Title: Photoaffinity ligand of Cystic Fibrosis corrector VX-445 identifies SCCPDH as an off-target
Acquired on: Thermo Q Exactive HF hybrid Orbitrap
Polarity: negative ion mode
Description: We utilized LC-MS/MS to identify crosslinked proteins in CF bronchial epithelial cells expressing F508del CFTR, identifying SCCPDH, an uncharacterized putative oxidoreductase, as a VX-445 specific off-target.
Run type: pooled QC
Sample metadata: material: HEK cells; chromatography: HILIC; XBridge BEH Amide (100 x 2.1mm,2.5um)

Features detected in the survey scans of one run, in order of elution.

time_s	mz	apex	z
497	187.941	9.6e4	-
497	686.143	3.8e4	-
497	354.994	2.8e4	-
497	635.144	1.2e5	1
497	76.521	6.4e4	-
497	288.066	5.5e4	-
497	476.075	5.1e4	-
497	211.006	3.5e4	-
498	272.089	2.3e5	-
498	76.521	1.2e5	-
498	480.096	3.3e4	-
498	128.035	2.7e5	1
498	112.985	2.5e5	-
498	138.984	2.4e5	-
498	191.019	1.6e5	1
498	404.054	8.4e4	-
498	666.073	6.6e4	1
498	447.005	6.2e4	1
498	129.936	3.1e4	-
498	334.998	2.9e4	-
498	173.010	3.0e4	-
498	269.006	2.8e4	-
498	278.982	2.7e5	1
498	307.075	1.6e5	-
498	115.920	6.4e4	-
498	252.994	4.8e4	-
498	254.078	3.3e4	-
498	120.994	2.9e4	-
498	188.981	2.8e4	-
499	180.059	2.6e5	1
499	114.933	5.2e4	-
499	700.158	4.7e4	1
499	267.010	4.4e4	-
499	196.894	3.3e4	-
499	118.926	3.2e4	-
499	78.959	2.6e5	-
499	125.024	5.3e4	-
499	166.975	4.4e4	-
499	173.926	3.1e4	-
499	351.009	3.1e4	-
499	361.997	3.0e4	-
499	112.985	2.6e5	-
499	167.997	1.5e5	-
499	168.990	8.3e4	-
499	168.981	5.4e4	-
500	249.055	7.5e4	-
500	153.000	7.4e4	-
500	102.056	7.3e4	-
500	527.123	7.2e4	-
500	572.258	6.3e4	-
500	115.003	6.1e4	-
500	235.003	5.7e4	-
500	146.938	5.4e4	-
500	359.996	5.1e4	-
500	261.003	3.7e4	-
500	141.019	3.1e4	-
500	302.052	1.3e5	1
500	217.030	1.3e5	-
500	351.070	1.1e5	-
500	277.033	8.6e4	-
500	277.973	5.0e4	-
500	285.001	4.8e4	-
500	374.114	4.7e4	-
500	220.988	4.5e4	-
500	291.049	4.2e4	-
500	128.996	3.5e4	-
500	145.061	3.4e4	-
500	381.020	2.8e4	-
500	424.032	9.1e4	-
500	675.124	7.2e4	-
500	110.985	3.9e4	-
500	247.094	3.8e4	-
500	367.004	3.5e4	-
500	159.077	2.8e4	-
500	118.050	7.4e4	-
500	134.017	3.9e4	-
500	185.006	3.4e4	-
500	652.212	3.1e4	-
501	418.184	1.8e5	-
501	347.053	1.1e5	-
501	87.009	1.1e5	-
501	229.083	9.6e4	-
501	175.072	8.8e4	-
501	367.105	7.4e4	-
501	273.979	4.9e4	-
501	86.516	4.1e4	-
501	697.105	3.2e4	-
501	146.923	2.9e4	-
501	185.056	6.8e4	-
501	94.995	4.6e4	-
501	482.031	3.3e4	-
501	275.089	2.4e5	1
501	293.082	1.4e5	1
501	114.055	9.4e4	-
501	518.070	6.8e4	-
501	444.033	5.6e4	-
501	412.031	3.4e4	-
501	99.009	3.0e4	-
502	174.956	1.3e5	-
502	193.035	6.7e4	-
502	242.052	5.8e4	-
502	419.187	4.1e4	-
502	414.044	1.9e5	1
502	135.029	1.1e5	-
502	308.099	6.9e4	-
502	715.103	5.6e4	-
502	216.099	4.6e4	-
502	195.051	4.2e4	-
502	201.135	3.3e4	-
502	152.996	2.9e4	-
502	96.960	2.8e4	-
502	693.121	1.3e5	1
502	233.078	1.1e5	1
502	409.067	4.9e4	-
503	445.981	1.9e5	1
503	334.000	2.7e4	-
503	118.926	2.7e4	-
503	117.928	1.3e5	-
503	144.923	1.1e5	-
503	99.926	6.8e4	-
503	216.854	4.4e4	-
503	101.934	4.4e4	-
504	529.123	3.8e4	-
504	225.019	4.3e4	-
505	670.094	5.2e4	1
505	106.041	7.6e4	-
505	387.115	3.6e4	-
505	422.954	4.6e4	-
506	229.012	5.9e4	-
506	647.066	3.1e4	-
506	391.016	3.5e4	-
507	236.023	1.1e5	-
507	88.040	9.2e4	-
508	133.033	3.4e4	-
508	115.920	1.1e5	-
508	144.923	1.2e5	-
508	99.926	5.6e4	-
508	101.934	3.5e4	-
509	122.985	3.1e4	-
510	189.051	2.2e5	-
510	174.956	1.1e5	-
511	132.867	4.2e4	-
511	116.928	2.5e5	-
511	211.006	2.8e4	-
512	176.935	2.2e5	-
512	421.006	1.2e5	1
512	116.928	2.6e5	-
513	128.035	8.3e4	-
513	444.033	5.1e4	-
513	595.950	3.1e4	-
514	378.013	3.9e4	-
514	693.927	3.4e4	-
514	158.925	1.8e5	-
514	280.036	9.3e4	-
515	168.043	2.3e5	-
515	475.990	1.1e5	1
515	294.928	3.3e4	-
515	542.797	3.1e4	-
515	573.967	9.7e4	-
515	769.923	3.9e4	-
515	164.956	5.2e4	-
515	132.029	9.8e4	-
515	320.063	6.8e4	-
515	178.940	2.8e4	-
516	158.925	2.1e5	-
516	98.974	7.8e4	-
516	671.945	5.4e4	-
516	804.793	2.7e4	-
516	488.878	1.6e5	-
516	128.035	1.2e5	-
516	116.928	2.1e5	-
516	100.933	9.9e4	-
516	134.047	6.4e4	-
516	444.820	4.2e4	-
517	261.073	2.1e5	1
517	158.925	2.3e5	-
517	178.884	2.1e5	-
517	586.855	6.6e4	-
517	608.837	6.5e4	-
517	294.872	3.3e4	-
517	197.895	7.8e4	1
517	229.012	4.2e4	-
518	510.860	1.2e5	-
518	706.815	3.9e4	-
518	133.014	2.0e5	-
518	112.985	1.7e5	-
519	412.883	2.7e5	-
519	314.906	1.7e5	-
519	178.884	1.3e5	-
519	259.023	5.7e4	-
519	357.000	3.3e4	-
519	133.013	2.0e5	-
520	128.035	1.0e5	-
520	229.012	7.3e4	-
521	630.820	3.8e4	-
521	347.040	2.3e5	-
521	216.928	1.0e5	-
521	445.017	9.7e4	1
521	532.842	4.8e4	-
521	112.985	1.8e5	-
